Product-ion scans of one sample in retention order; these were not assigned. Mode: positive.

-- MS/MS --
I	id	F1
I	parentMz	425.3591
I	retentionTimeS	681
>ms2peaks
218.9401 0.05
222.9061 0.13
224.9001 0.05
240.9244 0.05
244.8837 0.04
282.9287 0.05
330.8890 0.04
342.8429 0.09
353.8586 0.05
360.8585 0.17
361.8500 0.06
381.4026 0.08
408.2090 0.05
425.3615 1.00

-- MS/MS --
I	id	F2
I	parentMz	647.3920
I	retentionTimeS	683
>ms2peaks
101.0554 0.05
116.0712 0.05
157.1190 0.05
172.1192 0.04
218.9368 0.04
263.1271 0.03
299.2607 0.07
330.8871 0.10
348.8946 0.03
382.8370 0.08
396.8767 0.04
419.1852 0.04
422.8221 0.05
498.8045 0.06
513.3245 0.05
523.4657 0.04
524.4694 0.05
562.8047 0.05
581.7581 0.04
644.5815 0.05
645.4846 0.19
647.3915 1.00

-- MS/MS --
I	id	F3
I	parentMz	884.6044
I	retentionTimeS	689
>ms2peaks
133.1001 0.02
173.1163 0.01
174.1107 0.02
184.0722 0.02
286.9901 0.02
288.0010 0.01
471.0976 0.02
472.1103 0.04
473.1013 0.04
475.1068 0.02
497.3029 0.01
597.4758 0.01
722.5604 0.03
724.5666 0.01
759.6856 0.01
760.6270 0.02
779.5742 0.01
838.6541 0.02
880.4510 0.02
881.4927 0.02
882.7698 0.02
884.6071 1.00

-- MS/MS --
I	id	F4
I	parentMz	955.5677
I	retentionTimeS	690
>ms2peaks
704.5322 0.04
884.6078 0.32
885.6190 0.28
886.6031 0.10
906.5868 0.07
951.6940 0.07
952.5999 0.09
955.5685 1.00

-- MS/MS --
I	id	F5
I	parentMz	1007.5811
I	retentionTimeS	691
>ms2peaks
937.5845 0.04
939.5949 1.00
940.5988 0.55
941.6018 0.21
942.5926 0.06
943.6089 0.03
1005.2510 0.04
1007.5853 0.17

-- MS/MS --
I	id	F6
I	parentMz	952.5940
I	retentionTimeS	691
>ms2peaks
697.5324 0.13
884.6121 1.00
885.6168 0.49
886.6170 0.36
888.5999 0.12
949.7148 0.23
950.6831 0.18
952.5941 0.36

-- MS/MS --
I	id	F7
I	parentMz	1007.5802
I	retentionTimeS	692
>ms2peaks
323.1625 0.06
666.6451 0.04
692.7237 0.03
939.5929 1.00
940.5988 0.50
941.5965 0.17
942.6015 0.10
1005.2271 0.05
1007.5773 0.16

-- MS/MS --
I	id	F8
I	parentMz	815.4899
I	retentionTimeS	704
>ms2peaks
120.9596 0.03
148.8455 0.03
164.9264 0.03
184.0745 0.11
200.1393 0.03
398.8696 0.03
419.2328 0.04
420.2564 0.02
421.2633 0.03
467.3048 0.03
617.3638 0.07
618.3741 0.04
680.4352 0.04
746.4996 0.04
751.5183 0.02
812.5437 0.03
815.4902 1.00

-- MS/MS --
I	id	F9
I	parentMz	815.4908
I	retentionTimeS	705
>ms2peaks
124.9980 0.01
125.0991 0.02
144.0850 0.01
162.9556 0.01
181.1186 0.02
184.0723 0.04
211.1003 0.01
221.1169 0.03
419.2417 0.07
420.2375 0.02
467.1542 0.01
529.8806 0.01
532.6721 0.01
617.3683 0.04
618.3605 0.02
648.5647 0.01
680.4121 0.01
771.7276 0.01
812.0499 0.01
812.5316 0.02
813.5516 0.01
815.4927 1.00

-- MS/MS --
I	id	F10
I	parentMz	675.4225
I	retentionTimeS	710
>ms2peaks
163.1458 0.01
184.0728 0.02
282.2767 0.01
285.1020 0.01
299.2591 0.01
419.1787 0.02
420.1751 0.02
537.4904 0.01
541.3477 0.03
657.3971 0.01
671.4680 0.01
673.4187 0.02
673.5091 0.01
675.4231 1.00

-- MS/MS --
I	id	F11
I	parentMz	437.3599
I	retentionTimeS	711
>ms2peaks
135.0063 0.06
184.8866 0.04
222.9097 0.07
437.3584 1.00

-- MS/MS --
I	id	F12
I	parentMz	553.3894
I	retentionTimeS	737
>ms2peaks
263.1921 0.02
298.2560 0.02
299.3511 0.01
312.1664 0.02
313.1805 0.25
314.1798 0.03
315.1809 0.02
377.1720 0.02
496.2656 0.02
550.6274 0.06
551.3483 0.02
551.6281 0.06
553.3883 1.00

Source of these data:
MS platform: maXis
Preparation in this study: Tooth scrapings extracted with 2:1:1 methanol-acetonitrile-water, sonicated, dried, redissolved in 80% methanol; UPLC Kinetex C18, maXis Q-TOF, positive ESI, m/z 50-2000, data-dependent MS/MS.
Clinical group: chronic periodontitis
Method: C18 reversed-phase UPLC, maXis Q-TOF, positive ESI
Time: baseline (visit 1)
Dataset: Periodontitis
Tags: periodontitis
